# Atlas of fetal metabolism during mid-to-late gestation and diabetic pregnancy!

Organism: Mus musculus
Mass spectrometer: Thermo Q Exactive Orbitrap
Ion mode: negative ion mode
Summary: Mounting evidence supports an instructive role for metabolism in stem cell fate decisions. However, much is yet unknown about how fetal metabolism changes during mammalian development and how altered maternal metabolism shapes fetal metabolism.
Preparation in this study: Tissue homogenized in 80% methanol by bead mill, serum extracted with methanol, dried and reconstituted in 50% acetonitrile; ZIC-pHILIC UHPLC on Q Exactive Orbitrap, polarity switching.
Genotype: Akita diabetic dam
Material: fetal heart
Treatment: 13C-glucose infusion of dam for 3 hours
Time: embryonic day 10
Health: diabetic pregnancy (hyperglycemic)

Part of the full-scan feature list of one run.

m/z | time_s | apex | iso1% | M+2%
172.9911 | 326 | 3.4e4 | - | -
255.0179 | 326 | 3.0e4 | - | -
423.0915 | 326 | 2.9e4 | - | -
298.1301 | 326 | 2.7e4 | - | -
421.0535 | 326 | 2.4e4 | - | -
271.0650 | 326 | 2.4e4 | - | -
278.0708 | 326 | 2.3e4 | - | -
371.0426 | 326 | 2.3e4 | - | -
424.0833 | 326 | 2.2e4 | - | -
854.1795 | 326 | 1.9e4 | - | -
370.0660 | 326 | 1.9e4 | - | -
503.0568 | 329 | 3.1e5 | 16 | -
75.0076 | 329 | 2.6e5 | - | -
406.0725 | 329 | 2.3e5 | - | -
610.1710 | 329 | 2.2e5 | 20 | -
80.9732 | 329 | 2.1e5 | - | -
323.0211 | 329 | 1.7e5 | - | -
607.1141 | 329 | 1.7e5 | 21 | -
398.8745 | 329 | 1.3e5 | - | -
599.1281 | 329 | 1.2e5 | 18 | -
182.8992 | 329 | 1.2e5 | - | -
399.2993 | 329 | 1.1e5 | - | -
629.0964 | 329 | 1.1e5 | - | -
821.1554 | 329 | 1.0e5 | - | -
425.0795 | 329 | 7.8e4 | - | -
293.1149 | 329 | 7.4e4 | - | -
203.0304 | 329 | 6.8e4 | - | -
99.7712 | 329 | 6.8e4 | - | -
236.9935 | 329 | 6.7e4 | - | -
637.0834 | 329 | 6.2e4 | - | -
829.1406 | 329 | 5.5e4 | - | -
434.1603 | 329 | 4.9e4 | - | -
224.0378 | 329 | 4.4e4 | - | -
164.0922 | 329 | 4.0e4 | - | -
298.9635 | 329 | 3.8e4 | - | -
158.0452 | 329 | 3.6e4 | - | -
485.0466 | 329 | 3.5e4 | - | -
837.1244 | 329 | 3.3e4 | - | -
628.1000 | 329 | 3.3e4 | - | -
304.0130 | 329 | 2.7e4 | - | -
659.0646 | 329 | 2.6e4 | - | -
363.0707 | 329 | 2.5e4 | - | -
393.0815 | 329 | 2.3e4 | - | -
618.1570 | 329 | 2.1e4 | - | -
79.9652 | 329 | 2.0e4 | - | -
166.0654 | 329 | 1.9e4 | - | -
141.0912 | 329 | 1.7e4 | - | -
116.9061 | 329 | 1.6e4 | - | -
399.0550 | 332 | 2.6e5 | - | -
199.1094 | 332 | 2.3e5 | - | -
187.0606 | 332 | 1.6e5 | - | -
265.0099 | 332 | 1.4e5 | - | -
399.0611 | 332 | 1.2e5 | - | -
643.0928 | 332 | 1.1e5 | 20 | -
302.0155 | 332 | 1.1e5 | - | -
443.0470 | 332 | 9.7e4 | - | -
502.0606 | 332 | 8.8e4 | - | -
843.1373 | 332 | 7.9e4 | - | -
437.0406 | 332 | 7.6e4 | - | -
581.0340 | 332 | 5.4e4 | - | -
254.9956 | 332 | 5.3e4 | - | -
277.0153 | 332 | 4.6e4 | - | -
184.9520 | 332 | 4.0e4 | - | -
510.0464 | 332 | 3.6e4 | - | -
297.0150 | 332 | 3.4e4 | - | -
810.2164 | 332 | 3.0e4 | - | -
859.1062 | 332 | 2.7e4 | - | -
393.1175 | 332 | 2.6e4 | - | -
151.0156 | 332 | 2.5e4 | - | -
317.0185 | 332 | 2.5e4 | - | -
210.0805 | 332 | 2.0e4 | - | -
164.9544 | 332 | 2.0e4 | - | -
378.0715 | 332 | 1.9e4 | - | -
280.9839 | 332 | 1.6e4 | - | -
199.0469 | 335 | 3.8e5 | - | -
383.0473 | 335 | 2.4e5 | - | -
243.0624 | 335 | 2.2e5 | 16 | 10
199.0151 | 335 | 8.4e4 | - | -
146.0814 | 335 | 8.1e4 | - | -
511.0426 | 335 | 6.4e4 | - | -
398.0547 | 335 | 4.3e4 | - | -
217.1080 | 335 | 3.7e4 | - | -
387.1071 | 335 | 3.2e4 | - | -
86.0236 | 335 | 2.2e4 | - | -
465.0288 | 335 | 2.0e4 | - | -
412.1214 | 335 | 1.5e4 | - | -
199.1123 | 338 | 3.6e5 | - | -
199.0733 | 338 | 1.2e5 | - | -
274.1301 | 338 | 1.1e5 | - | -
399.2941 | 338 | 1.0e5 | - | -
99.0076 | 338 | 5.5e4 | - | -
128.0708 | 338 | 5.4e4 | - | -
182.9297 | 338 | 5.2e4 | - | -
315.0033 | 338 | 5.0e4 | - | -
125.8991 | 338 | 4.0e4 | - | -
630.1009 | 338 | 3.7e4 | - | -
239.0177 | 338 | 2.9e4 | - | -
184.9269 | 338 | 1.9e4 | - | -
185.1544 | 338 | 1.7e4 | - | -
116.0880 | 338 | 1.6e4 | - | -
443.1076 | 342 | 1.6e5 | 20 | -
324.0527 | 342 | 9.6e4 | - | -
429.0504 | 342 | 6.9e4 | - | -
353.0413 | 342 | 5.5e4 | - | -
150.0413 | 342 | 5.3e4 | - | -
185.0278 | 342 | 4.2e4 | - | -
373.1020 | 342 | 4.0e4 | - | -
346.0346 | 342 | 3.7e4 | - | -
603.0163 | 342 | 2.9e4 | - | -
114.9570 | 342 | 2.9e4 | - | -
95.0042 | 342 | 2.7e4 | - | -
224.0828 | 342 | 2.5e4 | - | -
186.0765 | 342 | 2.4e4 | - | -
153.0298 | 342 | 2.3e4 | - | -
433.1232 | 345 | 3.3e5 | 17 | -
380.9892 | 345 | 1.8e5 | 13 | -
450.9807 | 345 | 1.7e5 | 19 | -
233.0780 | 345 | 1.2e5 | - | -
420.1281 | 345 | 9.7e4 | - | -
576.1638 | 345 | 9.3e4 | 21 | -
388.0818 | 345 | 7.3e4 | - | -
93.0441 | 345 | 6.9e4 | - | -
261.0126 | 345 | 6.2e4 | - | -
379.9928 | 345 | 4.7e4 | - | -
127.0755 | 345 | 4.2e4 | - | -
324.9935 | 345 | 3.6e4 | - | -
379.1015 | 345 | 3.4e4 | - | -
437.1697 | 345 | 3.3e4 | - | -
458.9668 | 345 | 2.5e4 | - | -
286.9919 | 345 | 2.5e4 | - | -
510.9600 | 345 | 2.4e4 | - | -
111.0077 | 345 | 2.2e4 | - | -
124.9706 | 345 | 2.1e4 | - | -
335.0958 | 345 | 2.1e4 | - | -
305.0019 | 345 | 2.0e4 | - | -
191.0555 | 345 | 1.6e4 | - | -
294.9938 | 348 | 3.4e5 | 7 | -
152.9950 | 348 | 3.3e5 | - | -
372.9713 | 348 | 2.0e5 | 17 | -
173.0561 | 348 | 1.0e5 | - | -
293.9977 | 348 | 9.2e4 | - | -
215.0559 | 348 | 8.3e4 | - | -
349.0911 | 348 | 5.5e4 | - | -
371.9749 | 348 | 5.3e4 | - | -
116.0372 | 348 | 4.1e4 | - | -
326.9841 | 348 | 2.7e4 | - | -
125.0963 | 348 | 2.6e4 | - | -
267.0515 | 348 | 2.6e4 | - | -
263.1075 | 348 | 2.5e4 | - | -
519.2124 | 348 | 2.3e4 | - | -
432.1075 | 348 | 2.2e4 | - | -
514.0994 | 348 | 2.1e4 | - | -
109.0050 | 348 | 2.1e4 | - | -
137.9858 | 351 | 1.1e5 | - | -
208.0281 | 351 | 7.7e4 | - | -
152.5338 | 351 | 6.6e4 | - | -
480.1408 | 351 | 5.9e4 | - | -
351.1235 | 351 | 5.3e4 | - | -
143.0453 | 351 | 5.3e4 | - | -
215.0229 | 351 | 4.8e4 | - | -
296.0739 | 351 | 3.8e4 | - | -
151.0253 | 351 | 3.7e4 | - | -
398.1009 | 351 | 3.7e4 | - | -
329.0883 | 351 | 3.1e4 | - | -
364.9855 | 351 | 2.6e4 | - | -
351.0718 | 351 | 2.5e4 | - | -
377.1421 | 351 | 2.3e4 | - | -
204.0301 | 351 | 2.3e4 | - | -
220.0826 | 351 | 2.2e4 | - | -
249.1498 | 351 | 2.2e4 | - | -
297.9731 | 351 | 2.1e4 | - | -
184.9950 | 351 | 1.8e4 | - | -
140.9773 | 351 | 1.8e4 | - | -
157.0248 | 351 | 1.7e4 | - | -
206.0465 | 354 | 9.6e4 | - | -
230.0105 | 354 | 8.6e4 | - | -
114.0874 | 354 | 7.0e4 | - | -
189.0763 | 354 | 6.9e4 | - | -
239.5669 | 354 | 5.5e4 | - | -
114.0509 | 354 | 5.2e4 | - | -
79.9558 | 354 | 4.0e4 | - | -
94.9919 | 354 | 3.6e4 | - | -
114.0585 | 354 | 3.1e4 | - | -
131.0705 | 354 | 2.4e4 | - | -
390.9818 | 354 | 2.3e4 | - | -
374.1034 | 354 | 2.1e4 | - | -
279.0990 | 354 | 2.1e4 | - | -
197.9575 | 354 | 2.1e4 | - | -
215.0474 | 354 | 2.0e4 | - | -
114.0612 | 354 | 1.7e4 | - | -
140.9855 | 357 | 2.5e5 | - | -
250.0369 | 357 | 8.4e4 | - | -
784.1514 | 357 | 5.8e4 | 33 | -
114.0593 | 357 | 4.8e4 | - | -
185.0564 | 357 | 4.3e4 | - | -
298.9140 | 357 | 3.9e4 | - | -
154.0477 | 357 | 3.6e4 | - | -
114.0677 | 357 | 3.4e4 | - | -
114.0385 | 357 | 3.2e4 | - | -
134.9722 | 357 | 2.9e4 | - | -
172.0460 | 357 | 2.8e4 | - | -
326.9615 | 357 | 2.7e4 | - | -
238.0310 | 357 | 2.7e4 | - | -
391.5720 | 357 | 2.5e4 | - | -
188.0240 | 357 | 2.2e4 | - | -
188.9387 | 357 | 2.1e4 | - | -
194.9399 | 357 | 1.9e4 | - | -
210.1132 | 357 | 1.9e4 | - | -
290.0296 | 357 | 1.9e4 | - | -
185.0450 | 357 | 1.8e4 | - | -
283.0789 | 357 | 1.7e4 | - | -
233.1031 | 357 | 1.7e4 | - | -
283.0616 | 357 | 1.6e4 | - | -
152.0015 | 360 | 1.9e5 | - | -
168.0773 | 360 | 1.3e5 | - | -
187.1083 | 360 | 8.8e4 | - | -
336.8990 | 360 | 6.0e4 | - | -
192.0875 | 360 | 5.7e4 | - | -
217.0716 | 360 | 4.8e4 | - | -
192.0508 | 360 | 4.7e4 | - | -
122.9666 | 360 | 4.7e4 | - | -
288.0218 | 360 | 4.6e4 | - | -
139.0062 | 360 | 3.8e4 | - | -
253.0196 | 360 | 2.8e4 | - | -
330.9972 | 360 | 2.5e4 | - | -
115.0520 | 360 | 2.0e4 | - | -
257.9251 | 360 | 2.0e4 | - | -
220.9363 | 360 | 1.9e4 | - | -
245.1034 | 360 | 1.8e4 | - | -
136.9906 | 360 | 1.8e4 | - | -
132.0293 | 363 | 2.0e5 | - | -
420.1451 | 363 | 1.0e5 | 19 | -
235.9536 | 363 | 8.2e4 | - | -
282.0848 | 363 | 8.0e4 | - | -
242.0416 | 363 | 6.7e4 | - | -
177.0401 | 363 | 5.3e4 | - | -
173.9571 | 363 | 4.7e4 | - | -
175.0720 | 363 | 4.7e4 | - | -
413.1369 | 363 | 4.6e4 | - | -
114.0423 | 363 | 4.5e4 | - | -
182.9804 | 363 | 4.5e4 | - | -
193.0504 | 363 | 3.9e4 | - | -
411.0902 | 363 | 3.2e4 | - | -
304.9813 | 363 | 3.2e4 | - | -
202.0718 | 363 | 3.1e4 | - | -
208.9346 | 363 | 2.8e4 | - | -
94.9902 | 363 | 2.7e4 | - | -
406.9028 | 363 | 2.6e4 | - | -
333.0125 | 363 | 2.4e4 | - | -
114.0631 | 363 | 2.4e4 | - | -
286.9708 | 363 | 2.4e4 | - | -
298.0606 | 363 | 2.4e4 | - | -
171.0407 | 363 | 2.3e4 | - | -
632.1739 | 363 | 2.2e4 | - | -
114.0466 | 363 | 2.2e4 | - | -
114.0498 | 363 | 2.0e4 | - | -
72.9920 | 363 | 1.8e4 | - | -
128.0093 | 367 | 3.2e5 | - | -
354.0323 | 367 | 3.1e5 | 12 | -
202.0483 | 367 | 3.1e5 | 8 | -
151.0604 | 367 | 2.5e5 | - | -
391.1551 | 367 | 2.5e5 | 14 | -
383.1229 | 367 | 1.9e5 | 19 | -
182.8966 | 367 | 1.1e5 | - | -
212.0232 | 367 | 1.1e5 | - | -
200.0231 | 367 | 9.5e4 | - | -
96.9764 | 367 | 9.2e4 | - | -
300.0399 | 367 | 9.1e4 | - | -
154.9465 | 367 | 7.0e4 | - | -
143.0341 | 367 | 6.9e4 | - | -
215.0924 | 367 | 6.8e4 | - | -
171.0770 | 367 | 6.0e4 | - | -
154.0249 | 367 | 5.8e4 | - | -
152.0206 | 367 | 5.7e4 | - | -
114.0223 | 367 | 5.4e4 | - | -
352.0649 | 367 | 4.9e4 | - | -
174.9541 | 367 | 3.7e4 | - | -
343.0639 | 367 | 3.7e4 | - | -
182.9448 | 367 | 3.7e4 | - | -
218.0223 | 367 | 3.5e4 | - | -
399.0969 | 367 | 3.1e4 | - | -
305.0118 | 367 | 3.1e4 | - | -
214.0718 | 367 | 2.7e4 | - | -
213.0777 | 367 | 2.6e4 | - | -
243.0876 | 367 | 2.6e4 | - | -
142.0138 | 367 | 2.3e4 | - | -
163.0146 | 367 | 2.2e4 | - | -
329.1246 | 367 | 2.1e4 | - | -
163.0395 | 367 | 2.0e4 | - | -
310.1302 | 367 | 1.9e4 | - | -
170.0817 | 367 | 1.9e4 | - | -
260.1144 | 367 | 1.8e4 | - | -
94.9825 | 367 | 1.8e4 | - | -
228.0876 | 367 | 1.7e4 | - | -
141.0661 | 367 | 1.6e4 | - | -
203.0208 | 367 | 1.5e4 | - | -
120.0657 | 370 | 2.7e5 | - | -
131.0453 | 370 | 1.0e5 | - | -
88.0393 | 370 | 8.4e4 | - | -
185.0813 | 370 | 5.7e4 | - | -
145.0610 | 370 | 5.3e4 | - | -
162.0400 | 370 | 4.0e4 | - | -
205.0825 | 370 | 3.9e4 | - | -
552.2599 | 370 | 3.7e4 | - | -
522.2461 | 370 | 3.6e4 | - | -
360.1433 | 370 | 2.8e4 | - | -
544.2285 | 370 | 2.6e4 | - | -
326.0626 | 370 | 2.3e4 | - | -
110.0238 | 370 | 1.8e4 | - | -
196.0284 | 370 | 1.7e4 | - | -
113.0598 | 370 | 1.7e4 | - | -
154.0138 | 370 | 1.6e4 | - | -
206.0205 | 370 | 1.5e4 | - | -
112.0394 | 370 | 1.5e4 | - | -
341.1721 | 373 | 3.7e5 | 17 | -
252.1092 | 373 | 2.1e5 | - | -
270.0658 | 373 | 1.4e5 | - | -
309.6002 | 373 | 1.2e5 | 29 | -
363.1542 | 373 | 9.8e4 | - | -
277.0867 | 373 | 6.0e4 | - | -
620.2072 | 373 | 6.0e4 | - | -
284.6088 | 373 | 3.7e4 | - | -
290.0687 | 373 | 3.4e4 | - | -
569.1907 | 373 | 3.4e4 | - | -
339.1923 | 373 | 3.3e4 | - | -
570.2244 | 373 | 3.3e4 | - | -
304.0808 | 373 | 3.1e4 | - | -
295.0845 | 373 | 2.8e4 | - | -
247.0826 | 373 | 2.4e4 | - | -
263.0776 | 373 | 2.0e4 | - | -
323.0989 | 373 | 2.0e4 | - | -
229.0482 | 376 | 2.1e5 | - | -
417.1521 | 376 | 1.2e5 | 25 | -
158.1179 | 376 | 9.5e4 | - | -
182.9376 | 376 | 8.9e4 | - | -
160.0972 | 376 | 8.4e4 | - | -
240.1243 | 376 | 8.2e4 | - | -
436.1230 | 376 | 8.1e4 | - | -
167.0126 | 376 | 7.9e4 | - | -
155.0203 | 376 | 7.9e4 | - | -
502.2775 | 376 | 7.8e4 | - | -
159.0656 | 376 | 7.2e4 | - | -
274.6060 | 376 | 5.4e4 | - | -
336.0608 | 376 | 4.9e4 | - | -
205.0714 | 376 | 4.5e4 | - | -
244.1192 | 376 | 4.5e4 | - | -
264.0901 | 376 | 4.4e4 | - | -
524.2598 | 376 | 3.3e4 | - | -
201.0876 | 376 | 3.2e4 | - | -
159.0768 | 376 | 3.2e4 | - | -
154.0614 | 376 | 2.8e4 | - | -
290.0886 | 376 | 2.5e4 | - | -
114.0188 | 376 | 2.3e4 | - | -
169.0499 | 376 | 2.2e4 | - | -
97.0260 | 376 | 2.2e4 | - | -
362.0779 | 376 | 1.9e4 | - | -
129.9993 | 376 | 1.9e4 | - | -
130.0137 | 376 | 1.8e4 | - | -
269.2491 | 376 | 1.8e4 | - | -
172.0973 | 376 | 1.4e4 | - | -
139.0424 | 380 | 2.0e5 | - | -
141.0160 | 380 | 1.6e5 | - | -
220.1189 | 380 | 1.6e5 | - | -
262.1301 | 380 | 1.5e5 | 14 | -
73.0284 | 380 | 1.4e5 | - | -
138.0391 | 380 | 1.2e5 | - | -
327.1599 | 380 | 1.1e5 | - | -
203.1035 | 380 | 9.7e4 | - | -
99.0441 | 380 | 7.8e4 | - | -
299.0737 | 380 | 7.7e4 | - | -
383.2040 | 380 | 7.4e4 | - | -
550.2193 | 380 | 7.3e4 | - | -
199.1085 | 380 | 7.2e4 | - | -
225.0381 | 380 | 7.1e4 | - | -
137.0357 | 380 | 6.1e4 | - | -
360.1308 | 380 | 5.4e4 | - | -
83.0128 | 380 | 5.2e4 | - | -
544.3092 | 380 | 4.5e4 | - | -
160.0243 | 380 | 4.3e4 | - | -
204.0876 | 380 | 4.2e4 | - | -
178.1081 | 380 | 4.2e4 | - | -
206.1030 | 380 | 3.7e4 | - | -
708.3138 | 380 | 3.4e4 | - | -
406.1837 | 380 | 3.3e4 | - | -
289.0697 | 380 | 3.1e4 | - | -
381.2245 | 380 | 2.5e4 | - | -
160.9487 | 380 | 1.8e4 | - | -
200.9802 | 380 | 1.6e4 | - | -
164.0380 | 383 | 3.9e5 | - | -
185.0062 | 383 | 1.0e5 | - | -
155.9931 | 383 | 9.6e4 | - | -
401.1241 | 383 | 9.4e4 | - | -
344.1023 | 383 | 7.7e4 | - | -
338.0044 | 383 | 5.1e4 | - | -
159.0403 | 383 | 4.4e4 | - | -
224.9992 | 383 | 4.2e4 | - | -
242.0518 | 383 | 4.0e4 | - | -
133.0174 | 383 | 3.8e4 | - | -
349.1619 | 383 | 3.6e4 | - | -
166.0173 | 383 | 3.4e4 | - | -
